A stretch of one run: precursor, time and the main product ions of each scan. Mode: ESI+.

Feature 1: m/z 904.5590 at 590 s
msms = [(71.0738,1.5),(86.0972,18.9),(91.9315,1.0),(104.1075,1.8),(125.0002,10.7),(184.0737,100.0),(185.0772,3.7),(198.0890,1.1),(904.5630,14.5)]

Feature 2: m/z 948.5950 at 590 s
msms = [(71.0738,1.5),(86.0971,20.0),(98.9846,1.1),(104.1075,1.2),(125.0002,11.4),(184.0737,100.0),(185.0773,3.5),(890.5451,20.1),(891.5464,7.3)]

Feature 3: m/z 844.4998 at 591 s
msms = [(60.0816,3.1),(86.0972,18.9),(104.1074,1.4),(125.0002,11.9),(184.0737,100.0),(185.0776,3.7),(844.5022,8.2)]

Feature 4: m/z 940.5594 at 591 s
msms = [(71.0736,2.3),(86.0972,25.0),(91.9276,2.4),(91.9343,2.7),(98.9851,1.8),(104.1078,1.8),(125.0002,11.5),(146.9822,3.9),(184.0737,100.0),(185.0773,5.1),(649.4791,1.9),(683.5222,2.4),(685.5365,2.4)]

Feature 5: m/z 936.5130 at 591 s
msms = [(71.0737,1.3),(86.0972,21.9),(87.1006,1.2),(91.9309,5.4),(104.1074,1.1),(125.0001,14.1),(146.9826,1.1),(184.0737,100.0),(185.0773,4.4),(198.0894,1.2),(597.5976,1.1),(681.5058,3.8),(900.5372,2.7),(936.5156,13.4)]

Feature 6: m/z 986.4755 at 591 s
msms = [(71.0737,2.4),(86.0972,22.2),(87.1004,1.2),(98.9847,2.1),(104.1076,1.9),(125.0002,13.7),(184.0737,100.0),(185.0772,6.0),(198.0894,1.8),(914.5278,1.4),(949.5200,1.1),(950.5030,2.9),(951.4975,1.3),(986.4811,11.4)]

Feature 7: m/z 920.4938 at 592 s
msms = [(71.0737,1.9),(86.0971,19.4),(87.1003,1.2),(91.9309,1.1),(98.9848,1.4),(104.1076,1.6),(125.0002,11.6),(184.0737,100.0),(185.0773,6.4),(186.0778,1.0)]

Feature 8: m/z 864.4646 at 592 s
msms = [(60.0816,5.0),(71.0737,2.3),(86.0972,23.6),(87.1004,1.5),(91.9316,2.4),(104.1075,1.4),(125.0002,12.9),(184.0738,100.0),(185.0773,7.3),(864.4581,9.0)]

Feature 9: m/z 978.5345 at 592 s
msms = [(71.0736,2.1),(86.0972,26.2),(87.1002,1.3),(91.9288,1.2),(98.9847,1.5),(104.1076,2.5),(125.0003,14.0),(184.0737,100.0),(185.0775,6.1),(198.0893,2.7),(920.5071,3.1),(921.5035,1.7),(942.5546,1.8),(978.5412,13.3)]

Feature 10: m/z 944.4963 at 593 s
msms = [(71.0737,1.2),(86.0971,23.5),(87.1002,1.0),(98.9847,1.0),(125.0002,12.4),(184.0737,100.0),(185.0774,5.8),(944.4977,8.1)]

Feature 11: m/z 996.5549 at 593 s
msms = [(71.0736,2.5),(86.0971,22.8),(87.1004,1.0),(91.9332,2.2),(98.9846,1.6),(104.1074,2.1),(125.0002,13.4),(184.0737,100.0),(185.0776,4.9),(198.0894,1.7),(958.5673,1.2),(960.5580,2.0),(996.5491,9.8)]

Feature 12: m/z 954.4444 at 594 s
msms = [(71.0736,2.2),(86.0971,23.8),(87.1001,1.1),(91.9276,2.7),(91.9342,2.1),(104.1077,1.7),(125.0002,13.1),(139.0154,1.9),(184.0737,100.0),(185.0770,6.5),(198.0899,3.3),(895.5384,1.2),(918.4816,2.1),(954.4550,11.5)]

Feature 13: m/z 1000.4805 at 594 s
msms = [(71.0737,2.9),(86.0971,24.6),(87.1003,1.9),(91.9325,3.1),(98.9847,3.0),(104.1073,2.9),(125.0001,15.1),(184.0737,100.0),(185.0770,6.7),(186.0785,1.9),(198.0893,4.1),(259.1691,5.4),(260.1734,1.0)]

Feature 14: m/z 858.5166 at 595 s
msms = [(60.0816,4.1),(71.0735,1.3),(86.0971,22.0),(91.9336,1.5),(104.1074,1.5),(125.0001,11.5),(184.0737,100.0),(185.0772,3.0),(198.0893,1.8),(413.2668,3.0),(822.5534,1.0),(858.5179,14.9)]

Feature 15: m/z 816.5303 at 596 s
msms = [(60.0817,4.2),(71.0737,2.1),(86.0971,25.8),(98.9845,1.0),(104.1074,1.6),(125.0001,12.8),(184.0736,100.0),(185.0771,4.4),(313.2748,1.3),(780.5586,1.9),(816.5311,19.9)]

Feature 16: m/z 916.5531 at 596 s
msms = [(71.0737,2.3),(86.0971,22.1),(104.1077,1.7),(125.0001,12.4),(146.9820,1.7),(184.0736,100.0),(185.0773,4.7),(469.3728,27.9),(470.3757,12.1),(658.5164,1.6),(848.5524,2.5),(880.5836,3.2),(881.5868,1.7),(916.5493,9.8)]

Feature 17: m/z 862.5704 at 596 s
msms = [(60.0816,3.4),(71.0737,1.4),(86.0971,19.7),(98.9848,1.4),(104.1075,1.5),(125.0002,10.3),(184.0736,100.0),(185.0771,4.0),(862.5761,2.9)]

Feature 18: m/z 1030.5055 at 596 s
msms = [(86.0971,24.3),(91.9272,1.6),(91.9338,2.6),(98.9843,2.4),(104.1073,2.6),(125.0002,14.2),(184.0737,100.0),(185.0776,5.3),(198.0888,1.9),(1030.5094,23.8)]

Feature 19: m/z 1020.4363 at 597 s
msms = [(71.0735,3.2),(86.0971,22.2),(91.9328,1.2),(98.9848,2.6),(104.1077,1.1),(125.0002,12.3),(139.0157,2.1),(184.0737,100.0),(185.0770,4.3),(198.0897,6.1),(1020.4401,24.6)]

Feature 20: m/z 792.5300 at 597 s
msms = [(60.0816,4.6),(71.0736,2.1),(86.0971,23.9),(104.1075,1.5),(125.0001,10.5),(184.0737,100.0),(185.0769,3.2),(792.5307,22.2)]

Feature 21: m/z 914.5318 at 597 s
msms = [(71.0737,3.8),(86.0971,34.5),(91.9317,2.8),(125.0002,10.9),(146.9819,9.6),(184.0737,100.0),(185.0772,3.8),(469.3755,11.7),(643.4959,2.9),(657.5071,18.3),(658.5111,10.0),(659.5137,3.6),(855.4525,5.7),(914.5322,27.2)]

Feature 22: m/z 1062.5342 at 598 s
msms = [(86.0971,26.7),(87.1001,1.1),(91.9297,4.2),(98.9846,2.8),(104.1074,2.3),(125.0001,15.2),(184.0736,100.0),(185.0774,5.0),(1062.5354,21.6)]

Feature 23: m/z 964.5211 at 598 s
msms = [(71.0737,2.4),(86.0971,25.6),(91.9306,1.2),(98.9847,2.4),(104.1074,1.5),(125.0001,12.6),(184.0737,100.0),(185.0771,4.6),(896.5250,2.7),(906.5583,1.3),(927.5344,1.3),(928.5326,3.5),(929.5455,1.5),(964.5286,11.9)]

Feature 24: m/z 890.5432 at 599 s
msms = [(71.0737,1.6),(86.0971,19.1),(104.1077,1.6),(125.0002,11.0),(184.0737,100.0),(185.0770,3.3),(890.5458,12.0)]

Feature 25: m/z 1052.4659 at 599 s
msms = [(86.0971,21.8),(87.1002,1.2),(91.9294,1.0),(98.9847,2.5),(104.1075,1.6),(116.9434,1.1),(125.0002,14.4),(184.0737,100.0),(185.0773,4.1),(1052.4691,22.7)]

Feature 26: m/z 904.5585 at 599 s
msms = [(71.0737,1.7),(86.0971,21.2),(91.9336,2.3),(104.1077,1.6),(125.0002,11.4),(184.0737,100.0),(185.0772,5.3),(198.0896,6.0),(904.5651,13.5)]

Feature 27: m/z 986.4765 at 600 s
msms = [(71.0737,2.2),(86.0971,23.0),(98.9848,1.8),(104.1076,2.1),(125.0001,13.3),(184.0736,100.0),(185.0774,5.0),(198.0894,1.3),(914.5202,1.5),(948.5013,1.2),(949.5079,1.2),(950.5020,3.6),(951.5103,1.2),(986.4800,12.2)]

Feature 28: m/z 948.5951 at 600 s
msms = [(71.0738,1.3),(86.0971,17.6),(98.9846,1.2),(104.1075,1.3),(125.0001,10.0),(184.0736,100.0),(185.0770,3.8),(890.5447,19.2),(891.5478,7.6)]

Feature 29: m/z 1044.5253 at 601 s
msms = [(86.0972,27.6),(87.1003,2.0),(91.9314,2.1),(98.9847,2.4),(104.1076,2.3),(125.0002,15.0),(139.0154,1.9),(184.0737,100.0),(185.0774,6.6),(198.0897,4.9),(950.4964,1.8),(986.4814,10.0),(987.4802,2.3),(1044.5281,20.1)]

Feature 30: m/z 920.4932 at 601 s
msms = [(71.0737,1.9),(86.0971,19.9),(98.9847,1.5),(104.1075,1.8),(125.0002,11.7),(184.0736,100.0),(185.0771,6.3),(920.4988,6.7)]

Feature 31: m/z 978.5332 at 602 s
msms = [(71.0733,1.6),(86.0971,22.0),(87.1002,1.2),(91.9296,1.1),(98.9843,1.5),(104.1071,1.9),(125.0002,11.1),(184.0737,100.0),(185.0773,5.6),(198.0897,2.5),(920.5144,3.8),(921.5339,1.4),(942.5590,2.9),(978.5391,14.0)]

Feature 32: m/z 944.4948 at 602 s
msms = [(71.0738,3.0),(86.0971,24.7),(91.9302,3.3),(98.9845,1.8),(104.1075,2.0),(125.0001,12.5),(146.9816,3.0),(184.0736,100.0),(185.0770,6.3),(944.4891,7.4)]

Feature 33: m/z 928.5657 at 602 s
msms = [(71.0736,2.4),(86.0971,22.6),(104.1075,1.9),(125.0002,13.0),(162.9547,1.1),(184.0736,100.0),(185.0771,4.5),(928.5590,10.1)]

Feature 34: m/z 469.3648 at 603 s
msms = [(57.0707,2.1),(59.0614,1.9),(59.0680,1.1),(71.0861,2.4),(85.1018,1.4),(89.0602,1.7),(91.9295,2.0),(101.0601,1.8),(129.0550,1.7),(209.7525,1.4),(265.1843,1.3),(283.1770,1.6),(385.8787,1.6),(469.3670,100.0)]

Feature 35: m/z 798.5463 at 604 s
msms = [(59.0613,4.3),(60.0816,3.5),(71.0735,1.5),(86.0971,18.5),(91.9294,2.2),(98.9844,1.2),(104.1075,1.6),(125.0001,10.3),(184.0737,100.0),(185.0772,4.1),(798.5508,7.6)]

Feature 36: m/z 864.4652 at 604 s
msms = [(60.0816,3.5),(71.0738,1.9),(86.0971,20.3),(87.1004,1.5),(91.9281,1.1),(98.9847,1.1),(104.1073,1.8),(125.0002,11.6),(184.0737,100.0),(185.0772,7.6),(186.0781,1.5),(864.4551,2.4)]

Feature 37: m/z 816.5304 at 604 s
msms = [(60.0817,4.5),(71.0736,2.0),(86.0971,22.5),(91.9279,1.3),(91.9341,1.7),(104.1074,2.3),(125.0002,10.5),(184.0737,100.0),(185.0777,3.4),(780.5498,2.5),(816.5294,15.3)]

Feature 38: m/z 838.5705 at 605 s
msms = [(60.0817,3.6),(71.0735,1.3),(86.0972,21.2),(91.9331,2.3),(104.1077,2.6),(125.0002,11.5),(184.0737,100.0),(185.0777,4.3),(198.0891,2.9),(341.3040,1.5),(838.5743,8.8)]

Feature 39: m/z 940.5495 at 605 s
msms = [(71.0735,3.6),(86.0971,29.2),(91.9275,1.3),(91.9334,2.3),(125.0001,10.3),(146.9821,9.6),(184.0736,100.0),(185.0766,5.5),(649.4797,3.3),(683.5209,3.0),(684.5244,2.0),(685.5399,14.7),(686.5458,4.6),(881.4688,2.9)]

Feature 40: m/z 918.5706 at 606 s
msms = [(71.0737,1.4),(86.0971,18.7),(98.9848,1.3),(104.1076,1.3),(125.0002,11.5),(184.0737,100.0),(185.0772,4.2)]

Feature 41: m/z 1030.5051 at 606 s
msms = [(86.0971,25.7),(91.9281,2.0),(91.9342,1.2),(98.9849,2.7),(104.1073,1.9),(125.0002,14.1),(184.0737,100.0),(185.0777,4.8),(198.0898,1.0),(1030.5120,20.5)]

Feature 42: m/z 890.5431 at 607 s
msms = [(71.0737,1.7),(86.0971,18.2),(104.1075,1.7),(125.0002,11.2),(184.0736,100.0),(185.0773,3.3),(890.5443,14.9)]

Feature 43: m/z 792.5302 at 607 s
msms = [(59.0611,3.0),(60.0815,3.5),(71.0736,2.6),(86.0971,24.3),(91.9291,1.6),(91.9342,1.0),(93.0705,1.0),(125.0002,12.1),(184.0737,100.0),(185.0766,3.3),(236.1497,1.5),(792.5281,20.0)]

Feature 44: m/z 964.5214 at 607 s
msms = [(71.0735,2.2),(86.0971,23.2),(91.9290,1.2),(104.1075,1.3),(125.0002,13.5),(184.0737,100.0),(185.0774,4.2),(709.5333,1.6),(896.5230,1.0),(928.5402,1.2),(964.5221,11.8)]

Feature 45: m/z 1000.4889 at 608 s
msms = [(71.0736,2.4),(86.0971,24.7),(91.9286,2.9),(91.9347,1.1),(104.1073,2.0),(125.0001,11.2),(139.0161,1.4),(184.0736,100.0),(185.0770,6.4),(198.0894,4.6),(1000.4939,13.8)]

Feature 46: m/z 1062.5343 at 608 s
msms = [(86.0971,23.4),(91.9279,2.4),(91.9339,1.9),(98.9847,2.8),(104.1073,3.6),(125.0001,14.3),(184.0737,100.0),(185.0773,5.3),(198.0896,1.1),(1062.5391,19.8)]

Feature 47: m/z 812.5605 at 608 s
msms = [(59.0611,3.9),(60.0816,2.8),(86.0971,19.8),(91.9294,2.0),(125.0003,11.2),(184.0737,100.0),(185.0766,3.0),(780.5571,3.3),(812.5571,6.3)]

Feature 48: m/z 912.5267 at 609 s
msms = [(71.0738,3.9),(86.0971,44.4),(91.9323,4.2),(125.0002,12.2),(146.9819,16.2),(184.0736,100.0),(185.0773,7.6),(643.4918,8.0),(657.5072,46.2),(658.5112,15.9),(781.4957,3.5),(853.4520,14.1),(854.4428,3.2),(912.5313,49.8)]

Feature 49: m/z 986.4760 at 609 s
msms = [(71.0737,2.0),(86.0971,21.2),(87.1007,1.0),(98.9846,2.3),(104.1074,1.7),(125.0001,13.0),(184.0736,100.0),(185.0772,4.9),(198.0896,1.3),(914.5257,1.0),(950.5023,2.9),(951.5057,1.1),(986.4805,10.2)]

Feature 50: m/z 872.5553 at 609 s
msms = [(71.0737,1.6),(86.0971,20.6),(98.9846,1.1),(104.1076,1.4),(125.0001,10.1),(184.0736,100.0),(185.0774,3.2),(872.5523,10.1)]

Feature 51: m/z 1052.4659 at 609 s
msms = [(86.0971,24.1),(91.9306,1.6),(98.9848,3.4),(104.1074,2.1),(116.9430,1.2),(125.0001,16.1),(184.0736,100.0),(185.0771,5.6),(1052.4677,25.1)]

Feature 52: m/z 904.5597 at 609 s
msms = [(71.0735,1.5),(86.0971,24.9),(87.1001,1.1),(91.9293,1.9),(91.9343,1.1),(104.1073,1.4),(125.0002,10.2),(139.0155,5.4),(184.0737,100.0),(185.0768,3.9),(198.0894,23.3),(869.3966,1.5),(904.5682,15.2)]

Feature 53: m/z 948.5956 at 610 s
msms = [(71.0738,1.4),(86.0971,18.0),(98.9512,1.1),(98.9846,1.1),(104.1075,1.5),(125.0002,10.4),(184.0737,100.0),(185.0773,3.9),(890.5450,21.7),(891.5482,8.0)]

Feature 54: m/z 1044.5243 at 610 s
msms = [(86.0971,25.0),(91.9296,1.4),(98.9845,2.4),(104.1071,2.4),(125.0002,15.2),(139.0157,2.6),(184.0738,100.0),(185.0773,5.5),(198.0891,8.2),(950.5072,1.6),(985.5054,1.5),(986.4797,7.6),(987.4855,1.4),(1044.5271,25.2)]

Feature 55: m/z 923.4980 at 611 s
msms = [(71.0737,1.9),(86.0971,20.7),(87.1007,1.8),(91.9312,2.0),(98.9848,1.1),(104.1074,1.7),(125.0002,12.2),(184.0737,100.0),(185.0771,10.1),(186.0781,2.7)]

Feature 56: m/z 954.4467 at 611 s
msms = [(71.0736,2.7),(86.0971,26.3),(95.0861,1.2),(125.0001,12.2),(139.0156,1.1),(184.0737,100.0),(185.0765,7.6),(198.0889,1.7),(341.3053,1.1),(693.5202,1.6),(895.5396,4.1),(896.5461,1.4),(918.4656,2.9),(954.4537,12.5)]

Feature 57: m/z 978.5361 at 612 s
msms = [(71.0738,2.4),(86.0971,24.2),(87.1001,1.4),(91.9300,1.4),(98.9847,1.5),(104.1077,1.6),(125.0002,12.1),(184.0736,100.0),(185.0773,6.5),(198.0894,4.6),(919.5897,2.3),(920.5848,5.4),(942.5651,3.3),(978.5375,18.5)]

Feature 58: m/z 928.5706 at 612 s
msms = [(71.0737,1.3),(86.0971,22.5),(91.9284,3.8),(91.9347,1.5),(104.1073,1.9),(125.0001,12.3),(184.0737,100.0),(185.0772,5.0),(892.5771,1.2),(928.5618,9.8)]

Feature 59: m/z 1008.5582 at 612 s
msms = [(71.0736,3.9),(86.0971,28.3),(91.9296,2.9),(104.1081,1.1),(125.0003,15.9),(146.9820,3.9),(184.0737,100.0),(185.0772,5.5),(198.0891,4.5),(679.4893,3.6),(680.4946,1.4),(940.5585,5.6),(972.5969,6.8),(973.5816,3.8)]

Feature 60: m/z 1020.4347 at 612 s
msms = [(71.0735,1.8),(86.0971,27.9),(91.9283,1.6),(91.9337,1.4),(98.9847,1.5),(104.1072,1.1),(125.0002,16.5),(139.0159,1.7),(184.0737,100.0),(185.0771,5.4),(198.0889,4.3),(359.7092,1.0),(1020.4376,18.1)]

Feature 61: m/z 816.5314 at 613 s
msms = [(60.0816,4.2),(71.0736,1.0),(86.0971,25.0),(91.9309,2.7),(104.1073,1.1),(125.0002,11.7),(184.0737,100.0),(185.0776,3.6),(780.5538,3.1),(816.5289,16.6)]

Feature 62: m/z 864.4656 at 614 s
msms = [(60.0816,3.0),(71.0737,1.6),(86.0971,22.3),(91.9307,3.3),(125.0001,10.3),(184.0737,100.0),(185.0773,7.4)]

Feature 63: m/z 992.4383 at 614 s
msms = [(71.0735,2.7),(86.0971,19.6),(87.1003,1.2),(98.9848,2.3),(104.1074,1.2),(125.0002,11.7),(184.0737,100.0),(185.0777,6.3),(992.4376,10.5)]

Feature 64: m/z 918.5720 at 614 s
msms = [(71.0738,1.6),(86.0971,19.4),(87.1003,1.1),(98.9844,1.0),(104.1073,1.5),(125.0002,11.0),(184.0736,100.0),(185.0772,4.0),(918.5838,11.1)]

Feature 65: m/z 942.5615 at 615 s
msms = [(71.0736,2.8),(86.0971,26.7),(91.9325,3.7),(104.1074,1.0),(125.0002,12.1),(146.9820,6.9),(184.0736,100.0),(185.0774,5.7),(649.4778,1.9),(685.5371,6.3),(686.5436,3.0),(883.4869,1.8),(906.6002,2.2),(942.5756,9.1)]

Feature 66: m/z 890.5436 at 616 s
msms = [(71.0737,1.7),(86.0971,19.5),(104.1077,1.8),(125.0001,11.0),(184.0736,100.0),(185.0771,2.9),(890.5447,13.2)]

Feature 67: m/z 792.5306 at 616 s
msms = [(59.0611,1.6),(60.0816,4.1),(71.0737,2.1),(86.0971,24.5),(125.0002,11.6),(184.0737,100.0),(185.0771,3.1),(792.5294,20.0)]

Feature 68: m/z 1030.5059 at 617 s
msms = [(86.0972,24.4),(87.1005,1.1),(91.9311,5.0),(98.9846,2.4),(104.1075,1.2),(125.0001,15.3),(184.0737,100.0),(185.0771,5.3),(1030.5120,22.6)]

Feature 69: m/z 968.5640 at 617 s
msms = [(71.0736,2.4),(86.0972,21.5),(104.1074,2.3),(125.0001,13.2),(184.0737,100.0),(185.0771,6.1),(968.5594,5.2)]

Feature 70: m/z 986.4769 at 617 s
msms = [(71.0737,2.0),(86.0972,20.7),(87.1003,1.3),(91.9286,1.1),(98.9848,1.9),(104.1076,2.0),(125.0002,13.5),(184.0737,100.0),(185.0775,5.0),(950.5087,2.4),(951.5040,1.3),(986.4841,11.5)]

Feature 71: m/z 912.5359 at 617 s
msms = [(71.0738,3.6),(86.0972,27.1),(87.1002,1.9),(91.9334,1.8),(125.0002,11.5),(146.9821,4.4),(184.0737,100.0),(185.0772,6.9),(643.4902,2.3),(657.5081,11.0),(658.5062,3.2),(853.4448,3.8),(876.5793,1.5),(912.5370,23.4)]

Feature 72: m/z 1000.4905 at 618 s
msms = [(71.0736,2.5),(86.0971,24.0),(87.1003,1.0),(91.9324,3.2),(98.9849,1.4),(104.1073,1.7),(125.0001,14.6),(184.0736,100.0),(185.0776,6.6),(198.0894,2.3),(964.5182,2.7),(1000.4943,13.8)]

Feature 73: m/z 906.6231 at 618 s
msms = [(71.0736,2.1),(86.0971,18.7),(91.9310,1.3),(104.1072,1.5),(125.0002,10.3),(184.0737,100.0),(185.0774,4.4),(198.0892,3.4),(812.5786,1.4),(848.5580,11.1),(849.5624,4.6)]

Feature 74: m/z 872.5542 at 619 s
msms = [(71.0735,1.4),(86.0971,21.3),(104.1077,1.7),(125.0002,11.0),(146.9821,2.5),(184.0737,100.0),(185.0776,3.2),(651.4946,2.6),(652.5016,1.9),(653.5085,1.6),(813.4715,1.5),(836.5700,1.1),(872.5493,12.2)]

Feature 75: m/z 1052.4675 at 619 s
msms = [(86.0971,25.2),(91.9334,2.1),(98.9848,3.1),(104.1071,1.5),(125.0001,15.6),(184.0737,100.0),(185.0772,5.8),(198.0890,1.3),(1052.4700,21.8)]

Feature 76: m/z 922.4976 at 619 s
msms = [(71.0739,1.7),(86.0971,20.0),(87.1005,1.8),(91.9306,1.8),(98.9846,1.3),(104.1077,1.7),(125.0001,13.1),(184.0736,100.0),(185.0772,9.0),(186.0779,2.1),(922.5044,5.1)]

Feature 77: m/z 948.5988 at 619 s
msms = [(71.0736,1.8),(86.0971,21.8),(91.9331,1.7),(98.9847,1.7),(104.1073,1.7),(125.0001,11.2),(184.0737,100.0),(185.0776,5.0),(890.5457,14.0),(891.5484,5.9)]

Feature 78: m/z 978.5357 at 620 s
msms = [(71.0737,2.3),(86.0971,24.4),(87.1005,1.9),(91.9314,2.7),(98.9847,2.3),(104.1074,1.5),(125.0002,14.3),(139.0155,1.4),(184.0737,100.0),(185.0774,5.7),(198.0895,4.1),(920.5183,2.2),(942.5696,3.0),(978.5366,16.4)]

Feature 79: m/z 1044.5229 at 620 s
msms = [(86.0971,29.3),(87.1002,1.6),(91.9311,3.3),(98.9844,2.4),(104.1073,2.2),(125.0001,15.6),(139.0155,3.6),(184.0737,100.0),(185.0777,5.7),(198.0893,10.5),(986.4763,3.3),(1044.5236,30.9)]

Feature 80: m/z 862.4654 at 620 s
msms = [(60.0816,4.0),(71.0736,2.0),(86.0972,22.7),(104.1075,2.0),(125.0003,12.6),(184.0738,100.0),(185.0775,3.8),(198.0900,1.5),(262.2538,2.2),(263.2573,1.6),(804.5498,1.9),(862.4578,9.3)]

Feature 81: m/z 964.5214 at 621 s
msms = [(71.0737,1.1),(86.0971,24.6),(87.1003,1.2),(91.9335,1.7),(104.1075,1.8),(125.0002,8.9),(146.9817,1.4),(184.0738,100.0),(185.0775,6.6),(709.5337,1.2),(896.5427,1.7),(906.5647,1.3),(928.5557,3.0),(964.5261,14.6)]

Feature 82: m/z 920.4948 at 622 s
msms = [(71.0737,1.7),(86.0971,19.8),(87.1002,1.2),(91.9319,1.1),(98.9848,1.1),(104.1076,1.4),(125.0002,11.1),(184.0736,100.0),(185.0771,5.4),(920.5063,6.7)]

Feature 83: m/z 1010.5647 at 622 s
msms = [(71.0738,1.9),(86.0972,24.2),(91.9325,1.9),(98.9846,1.5),(104.1078,1.8),(125.0002,12.9),(184.0737,100.0),(185.0772,5.6),(198.0894,4.1),(972.5904,1.9),(973.6124,1.9),(974.5898,4.2),(975.5936,2.1),(1010.5713,10.6)]

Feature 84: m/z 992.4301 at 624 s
msms = [(71.0735,2.5),(86.0971,21.8),(91.9292,4.1),(98.9847,2.1),(125.0001,12.4),(184.0737,100.0),(185.0775,7.7),(992.4370,13.0)]

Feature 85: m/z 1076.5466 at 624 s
msms = [(86.0971,24.7),(91.9304,4.2),(98.9847,3.5),(104.1075,1.1),(125.0001,15.3),(184.0737,100.0),(185.0772,6.0),(198.0894,2.7),(1076.5599,21.3)]

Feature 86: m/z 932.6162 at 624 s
msms = [(71.0735,2.1),(86.0971,22.4),(104.1074,2.5),(125.0002,12.7),(146.9820,1.8),(184.0736,100.0),(185.0773,5.5),(874.5694,9.4),(875.5768,3.1)]

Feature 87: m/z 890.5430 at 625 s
msms = [(71.0738,1.4),(86.0971,17.9),(104.1075,1.4),(125.0001,10.2),(184.0736,100.0),(185.0770,3.4),(890.5453,12.2)]

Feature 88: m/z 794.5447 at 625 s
msms = [(58.0659,1.0),(60.0816,3.6),(71.0735,1.8),(86.0970,24.5),(91.9334,1.7),(95.0861,1.4),(104.1073,1.5),(125.0001,11.8),(184.0736,100.0),(185.0770,3.6),(236.1492,1.2),(794.5443,24.0)]

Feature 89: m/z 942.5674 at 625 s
msms = [(71.0735,2.7),(86.0971,26.2),(91.9286,2.3),(98.9848,1.6),(104.1077,2.2),(125.0002,10.7),(146.9819,4.6),(184.0737,100.0),(185.0775,4.6),(649.4794,1.5),(874.5720,2.8),(906.6039,4.9),(907.6015,2.3)]

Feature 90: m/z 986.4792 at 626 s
msms = [(71.0738,2.5),(86.0971,22.9),(87.1002,1.1),(98.9850,1.9),(104.1076,2.0),(125.0001,12.8),(184.0736,100.0),(185.0773,5.2),(198.0896,1.0),(912.5283,1.0),(949.5125,1.0),(950.5115,2.8),(986.4865,13.0)]

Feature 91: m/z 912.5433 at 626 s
msms = [(71.0735,2.2),(86.0971,27.3),(87.1002,1.7),(91.9322,2.2),(104.1069,1.6),(125.0002,13.1),(146.9821,2.7),(184.0736,100.0),(185.0772,7.9),(259.1696,1.6),(657.5069,5.8),(658.5130,2.3),(853.4601,2.3),(912.5405,19.3)]

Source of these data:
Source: Homo sapiens
MS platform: Q-Exactive
Preparation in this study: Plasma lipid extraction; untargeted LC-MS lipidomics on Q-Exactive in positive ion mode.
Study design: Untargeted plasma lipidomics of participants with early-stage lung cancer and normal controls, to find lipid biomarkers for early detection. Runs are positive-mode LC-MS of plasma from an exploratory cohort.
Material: plasma
Clinical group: normal control
Method: positive mode LC-MS, Q-Exactive
Data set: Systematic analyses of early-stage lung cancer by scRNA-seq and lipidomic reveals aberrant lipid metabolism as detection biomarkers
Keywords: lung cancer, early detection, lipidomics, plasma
